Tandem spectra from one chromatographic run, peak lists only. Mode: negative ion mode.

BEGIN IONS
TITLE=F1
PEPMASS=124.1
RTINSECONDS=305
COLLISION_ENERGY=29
123.9 100
79.5 42
61.8 38
90.9 27
59.7 7
104.9 7
96.9 7
108.8 3
91.9 2
107.8 2
96.1 2
103.9 2
82.9 1
END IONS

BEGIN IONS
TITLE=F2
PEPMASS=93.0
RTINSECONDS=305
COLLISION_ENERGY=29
92.7 100
61.0 1
72.9 1
END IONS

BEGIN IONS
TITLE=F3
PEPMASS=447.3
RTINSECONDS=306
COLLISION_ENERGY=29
447.2 100
417.1 24
347.1 11
148.9 10
418.1 7
158.7 6
432.2 5
179.0 4
241.0 2
267.0 2
348.2 2
431.2 1
367.3 1
433.1 1
314.4 1
END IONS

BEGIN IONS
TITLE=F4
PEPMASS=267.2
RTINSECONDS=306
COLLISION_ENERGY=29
223.1 100
249.1 72
127.0 53
138.9 18
224.1 16
143.0 15
124.9 15
122.8 14
250.1 13
140.9 11
185.2 10
207.1 7
136.9 7
153.1 5
231.2 5
128.0 4
151.0 4
END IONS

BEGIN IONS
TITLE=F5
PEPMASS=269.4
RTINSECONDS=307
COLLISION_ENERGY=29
251.2 100
168.9 49
252.2 17
157.0 17
225.1 16
209.0 15
170.9 13
170.0 6
224.2 5
195.1 5
154.9 4
250.2 4
226.2 4
END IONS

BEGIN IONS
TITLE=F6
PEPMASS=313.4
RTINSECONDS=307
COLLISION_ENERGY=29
295.2 100
294.5 24
296.3 19
277.2 16
170.9 14
201.0 12
185.0 12
157.0 6
187.0 5
278.2 5
293.5 4
155.0 4
141.0 4
267.2 3
215.2 3
END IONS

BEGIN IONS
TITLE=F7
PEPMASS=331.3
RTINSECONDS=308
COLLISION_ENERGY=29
313.2 100
331.3 26
314.3 25
END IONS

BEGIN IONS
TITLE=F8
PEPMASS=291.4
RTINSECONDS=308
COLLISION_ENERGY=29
185.0 100
273.1 49
247.1 18
197.0 14
171.1 10
274.2 10
186.1 10
289.1 8
124.9 6
193.0 5
275.2 5
209.1 5
199.1 4
END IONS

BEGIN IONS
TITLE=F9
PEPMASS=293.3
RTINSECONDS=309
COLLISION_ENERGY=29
275.1 100
170.9 27
185.0 7
276.1 5
END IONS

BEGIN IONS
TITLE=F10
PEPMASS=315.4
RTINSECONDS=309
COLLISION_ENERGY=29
297.2 100
298.3 19
295.3 16
313.3 12
279.3 11
171.1 10
311.3 10
END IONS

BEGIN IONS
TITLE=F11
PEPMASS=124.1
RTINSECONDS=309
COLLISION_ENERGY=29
123.9 100
61.7 29
79.6 22
90.8 16
96.7 6
80.9 4
105.0 3
68.9 2
END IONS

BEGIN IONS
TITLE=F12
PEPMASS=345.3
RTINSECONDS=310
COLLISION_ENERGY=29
313.2 100
331.3 32
314.3 25
332.2 7
327.2 5
END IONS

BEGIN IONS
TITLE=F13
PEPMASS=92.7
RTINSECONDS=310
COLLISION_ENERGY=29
92.9 100
91.8 13
END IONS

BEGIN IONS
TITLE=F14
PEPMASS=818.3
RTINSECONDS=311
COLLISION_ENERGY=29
697.6 100
756.7 98
671.5 32
698.5 22
741.7 15
756.0 10
670.7 8
683.7 4
END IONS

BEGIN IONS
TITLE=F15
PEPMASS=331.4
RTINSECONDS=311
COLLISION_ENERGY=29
313.3 100
331.3 28
314.3 23
END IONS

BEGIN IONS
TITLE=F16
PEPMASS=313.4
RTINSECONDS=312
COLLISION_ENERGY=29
295.3 100
296.3 37
277.2 29
187.0 29
156.9 24
294.5 18
140.9 14
171.1 13
293.2 11
267.2 10
184.0 9
183.0 7
269.3 7
156.2 6
155.0 6
249.1 6
278.3 5
153.0 5
END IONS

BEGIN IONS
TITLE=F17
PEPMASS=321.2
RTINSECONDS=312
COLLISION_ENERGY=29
303.2 100
277.1 19
263.2 8
165.0 7
285.3 3
96.8 3
END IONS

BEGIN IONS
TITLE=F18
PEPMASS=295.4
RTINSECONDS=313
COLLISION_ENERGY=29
277.1 100
171.0 61
278.2 17
195.0 11
179.1 8
251.2 7
172.0 5
186.0 4
185.0 4
295.2 4
END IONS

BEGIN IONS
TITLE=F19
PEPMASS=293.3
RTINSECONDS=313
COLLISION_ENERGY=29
185.0 100
197.1 36
275.3 23
236.1 19
249.2 12
125.0 8
186.1 8
209.0 7
149.0 7
221.2 7
276.3 4
250.2 3
198.2 3
END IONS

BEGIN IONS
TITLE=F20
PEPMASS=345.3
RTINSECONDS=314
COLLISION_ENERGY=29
313.4 100
331.3 32
314.3 23
316.4 10
332.4 8
327.3 4
END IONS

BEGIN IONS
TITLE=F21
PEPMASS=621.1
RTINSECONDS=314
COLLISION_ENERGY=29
537.1 100
579.1 15
551.1 12
560.9 6
533.2 4
519.3 3
END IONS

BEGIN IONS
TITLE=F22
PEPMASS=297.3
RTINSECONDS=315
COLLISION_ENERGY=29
279.1 100
169.0 30
280.2 21
199.1 14
185.1 10
278.5 9
197.2 8
183.2 8
269.3 7
295.3 5
251.1 4
253.3 3
169.9 3
END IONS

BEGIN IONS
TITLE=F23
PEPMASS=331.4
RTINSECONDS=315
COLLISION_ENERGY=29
313.3 100
331.3 27
314.3 23
END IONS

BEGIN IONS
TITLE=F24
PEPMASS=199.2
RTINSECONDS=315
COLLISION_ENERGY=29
199.1 100
181.1 1
END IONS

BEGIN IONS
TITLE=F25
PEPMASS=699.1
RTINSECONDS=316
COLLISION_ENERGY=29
655.3 100
END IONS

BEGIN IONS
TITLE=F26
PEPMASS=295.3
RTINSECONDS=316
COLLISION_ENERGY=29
251.2 100
155.1 55
277.2 54
252.2 19
151.0 18
139.0 14
185.1 11
124.9 11
140.9 10
278.3 9
235.2 8
156.1 7
259.2 6
137.1 5
167.1 4
END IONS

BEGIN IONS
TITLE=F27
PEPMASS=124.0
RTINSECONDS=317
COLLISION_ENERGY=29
123.8 100
61.8 43
90.8 29
79.8 12
79.2 7
92.8 6
104.9 5
96.9 4
108.9 2
END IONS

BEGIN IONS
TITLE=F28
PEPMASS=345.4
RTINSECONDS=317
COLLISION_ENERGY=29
313.4 100
331.2 29
314.3 21
332.3 8
END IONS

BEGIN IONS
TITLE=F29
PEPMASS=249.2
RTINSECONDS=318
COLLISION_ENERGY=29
205.1 100
231.1 20
247.2 11
151.0 6
206.1 6
END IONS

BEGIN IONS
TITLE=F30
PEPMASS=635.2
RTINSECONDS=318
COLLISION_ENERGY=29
551.1 100
593.3 8
467.1 4
533.2 4
575.0 4
491.1 3
END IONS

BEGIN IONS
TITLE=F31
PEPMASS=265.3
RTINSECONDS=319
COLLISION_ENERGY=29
96.6 100
221.1 4
END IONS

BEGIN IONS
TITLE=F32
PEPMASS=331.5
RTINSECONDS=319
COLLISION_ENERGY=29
313.3 100
331.2 26
314.3 25
END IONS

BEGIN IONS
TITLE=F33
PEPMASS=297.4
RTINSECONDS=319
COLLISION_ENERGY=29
297.2 100
182.9 33
279.3 31
183.9 25
253.2 16
198.9 15
280.3 7
157.0 5
252.5 5
198.1 4
155.0 4
281.1 4
185.0 3
254.2 3
233.3 2
139.0 2
171.1 2
278.2 2
END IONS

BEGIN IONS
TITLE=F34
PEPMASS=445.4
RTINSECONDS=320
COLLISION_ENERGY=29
313.2 100
415.4 38
331.3 22
314.3 21
427.4 15
416.3 13
191.0 12
428.6 5
295.2 5
332.4 5
END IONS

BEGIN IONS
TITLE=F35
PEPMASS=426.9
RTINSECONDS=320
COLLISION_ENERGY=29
213.2 100
END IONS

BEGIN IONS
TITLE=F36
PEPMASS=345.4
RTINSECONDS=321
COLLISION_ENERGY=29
313.3 100
331.3 29
314.2 24
332.3 7
END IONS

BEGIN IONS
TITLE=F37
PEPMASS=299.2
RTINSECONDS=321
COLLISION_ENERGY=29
280.2 100
172.1 50
170.9 46
281.2 32
156.9 18
253.2 16
155.9 10
282.1 9
296.3 8
154.9 8
254.2 7
227.2 5
173.0 5
283.0 4
255.4 3
271.1 3
END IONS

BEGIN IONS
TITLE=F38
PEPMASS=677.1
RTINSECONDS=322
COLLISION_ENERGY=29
593.1 100
635.2 12
509.1 8
533.1 5
617.0 4
551.1 3
END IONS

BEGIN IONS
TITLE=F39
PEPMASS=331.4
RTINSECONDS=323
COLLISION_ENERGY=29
313.4 100
331.4 26
314.4 21
END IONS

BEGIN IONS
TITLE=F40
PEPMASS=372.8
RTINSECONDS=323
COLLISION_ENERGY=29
341.3 100
311.2 40
359.4 28
356.9 17
355.2 13
283.1 8
354.3 7
331.4 5
329.3 5
373.2 5
353.5 4
340.2 4
END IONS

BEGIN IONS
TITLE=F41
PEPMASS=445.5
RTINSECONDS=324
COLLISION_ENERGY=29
313.3 100
415.4 39
314.3 20
331.3 19
427.4 15
416.4 13
191.0 12
295.3 5
428.4 5
332.3 5
END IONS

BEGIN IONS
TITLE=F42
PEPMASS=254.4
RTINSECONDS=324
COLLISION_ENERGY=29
254.3 100
234.3 33
235.5 7
233.2 3
END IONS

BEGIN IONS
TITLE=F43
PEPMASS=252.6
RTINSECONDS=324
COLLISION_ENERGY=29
233.4 100
252.6 72
232.7 35
234.3 5
235.1 4
225.5 4
END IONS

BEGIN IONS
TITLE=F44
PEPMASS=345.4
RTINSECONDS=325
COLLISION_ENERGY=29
313.3 100
331.2 28
314.3 22
332.3 7
END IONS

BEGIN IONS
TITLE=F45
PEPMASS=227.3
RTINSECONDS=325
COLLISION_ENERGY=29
227.1 100
209.1 4
208.2 1
210.1 1
END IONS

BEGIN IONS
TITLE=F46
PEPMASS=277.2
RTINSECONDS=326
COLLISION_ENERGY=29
233.1 100
259.2 48
275.3 26
234.3 15
260.3 9
179.0 6
257.2 5
END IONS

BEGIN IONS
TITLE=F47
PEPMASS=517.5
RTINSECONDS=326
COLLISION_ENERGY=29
427.4 100
385.4 67
428.4 32
386.4 18
517.3 8
487.4 5
341.3 3
END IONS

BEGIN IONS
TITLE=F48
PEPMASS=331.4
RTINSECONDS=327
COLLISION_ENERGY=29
313.3 100
331.2 26
314.2 24
END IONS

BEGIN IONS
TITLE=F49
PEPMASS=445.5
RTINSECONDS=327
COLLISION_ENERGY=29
313.3 100
415.5 38
314.3 22
331.4 19
427.4 15
416.4 14
190.9 13
295.4 6
428.4 5
332.3 5
END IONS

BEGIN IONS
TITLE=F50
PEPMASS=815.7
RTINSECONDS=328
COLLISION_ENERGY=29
559.4 100
537.4 75
560.4 23
538.4 19
END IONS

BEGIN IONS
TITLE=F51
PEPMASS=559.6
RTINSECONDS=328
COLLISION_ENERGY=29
427.4 100
428.4 32
END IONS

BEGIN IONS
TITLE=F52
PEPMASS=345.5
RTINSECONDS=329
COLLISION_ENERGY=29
313.3 100
331.4 31
314.3 22
332.4 7
END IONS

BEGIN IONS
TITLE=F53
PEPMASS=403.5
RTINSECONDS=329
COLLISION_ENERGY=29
387.4 100
313.3 78
388.5 31
331.3 17
314.4 16
148.9 10
332.4 4
END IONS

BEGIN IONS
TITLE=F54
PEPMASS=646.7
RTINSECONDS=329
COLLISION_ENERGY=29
627.7 100
390.5 94
616.8 72
365.4 66
628.8 47
364.4 37
614.8 31
615.9 30
391.5 29
617.7 24
263.3 23
629.7 21
406.5 18
366.5 17
598.7 16
347.4 11
389.6 7
237.1 6
END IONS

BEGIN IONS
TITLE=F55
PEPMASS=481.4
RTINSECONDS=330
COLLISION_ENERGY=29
409.3 100
410.4 11
END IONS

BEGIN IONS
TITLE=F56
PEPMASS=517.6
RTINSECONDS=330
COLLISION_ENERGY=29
427.4 100
385.3 67
428.4 32
386.4 19
517.5 7
487.3 5
341.3 3
END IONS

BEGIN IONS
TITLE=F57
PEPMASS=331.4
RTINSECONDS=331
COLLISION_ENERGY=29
313.3 100
331.4 27
314.3 23
END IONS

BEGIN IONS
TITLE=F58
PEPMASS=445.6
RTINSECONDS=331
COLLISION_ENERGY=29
313.3 100
415.3 40
314.3 22
331.3 20
427.5 15
416.4 13
191.1 12
295.2 6
428.6 5
332.5 5
END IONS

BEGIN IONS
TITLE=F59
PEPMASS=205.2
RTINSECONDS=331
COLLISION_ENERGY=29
205.0 100
189.1 5
190.1 1
160.7 1
END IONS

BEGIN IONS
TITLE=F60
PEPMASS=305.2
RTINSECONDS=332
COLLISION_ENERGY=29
287.2 100
END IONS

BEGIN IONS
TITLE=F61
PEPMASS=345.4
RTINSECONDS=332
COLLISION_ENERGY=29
313.2 100
331.3 31
314.2 24
332.3 8
END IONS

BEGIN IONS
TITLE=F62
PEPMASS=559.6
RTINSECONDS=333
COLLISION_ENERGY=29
427.4 100
428.4 34
END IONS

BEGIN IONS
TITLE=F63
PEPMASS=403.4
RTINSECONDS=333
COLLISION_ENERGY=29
387.4 100
313.3 81
388.4 32
331.4 17
314.4 17
149.0 12
332.3 4
END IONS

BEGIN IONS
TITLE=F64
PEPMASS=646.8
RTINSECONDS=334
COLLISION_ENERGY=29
390.5 100
627.7 88
616.7 73
365.4 66
628.8 48
364.4 39
617.7 35
614.6 34
615.8 30
391.5 28
263.3 23
406.4 22
629.8 16
366.4 14
598.7 13
347.3 11
237.2 6
599.7 5
END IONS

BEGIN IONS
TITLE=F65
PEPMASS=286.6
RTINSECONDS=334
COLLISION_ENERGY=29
239.2 100
266.4 46
286.3 38
267.2 23
240.2 19
241.1 9
265.4 9
174.0 9
283.4 8
268.0 4
199.0 4
END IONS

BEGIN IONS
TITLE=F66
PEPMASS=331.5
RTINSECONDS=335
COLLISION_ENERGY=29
313.3 100
331.3 27
314.2 23
END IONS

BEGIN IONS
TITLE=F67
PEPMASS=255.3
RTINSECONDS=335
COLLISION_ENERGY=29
255.2 100
237.2 13
238.2 3
END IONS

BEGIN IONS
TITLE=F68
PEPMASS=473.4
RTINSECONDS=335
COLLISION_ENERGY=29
473.4 100
458.3 21
205.0 18
457.3 16
267.2 5
459.4 4
206.1 4
443.4 3
444.3 2
416.4 1
268.2 1
401.1 1
END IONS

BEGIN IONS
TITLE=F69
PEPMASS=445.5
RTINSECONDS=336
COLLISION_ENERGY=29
313.3 100
415.3 38
331.3 20
314.3 19
427.5 16
416.5 14
191.1 12
295.2 5
428.5 5
332.4 4
END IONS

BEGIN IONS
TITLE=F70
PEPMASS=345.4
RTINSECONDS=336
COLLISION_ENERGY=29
313.3 100
331.2 28
314.2 23
332.3 8
END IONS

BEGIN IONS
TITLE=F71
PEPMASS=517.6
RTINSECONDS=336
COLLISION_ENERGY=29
427.5 100
385.3 67
428.5 33
386.5 21
517.5 6
487.4 5
341.4 5
END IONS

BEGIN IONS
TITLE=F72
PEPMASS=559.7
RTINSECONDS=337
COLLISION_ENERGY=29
427.4 100
428.5 31
END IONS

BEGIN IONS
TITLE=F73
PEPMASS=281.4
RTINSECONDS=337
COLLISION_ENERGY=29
281.1 100
263.2 64
264.2 17
235.4 5
262.1 4
238.0 4
169.3 4
141.0 4
253.4 3
265.5 2
191.1 2
END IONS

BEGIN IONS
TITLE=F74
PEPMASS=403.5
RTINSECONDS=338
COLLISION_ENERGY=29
387.4 100
313.3 79
388.4 31
331.3 16
314.3 16
148.8 11
332.4 4
END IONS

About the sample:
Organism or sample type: Nicotiana tabacum
This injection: strain: White Burley; method: LC-MS negative ion mode, Thermo LTQ; material: leaf
Title: M-CMV infected Nicotiana tabacum
Accession: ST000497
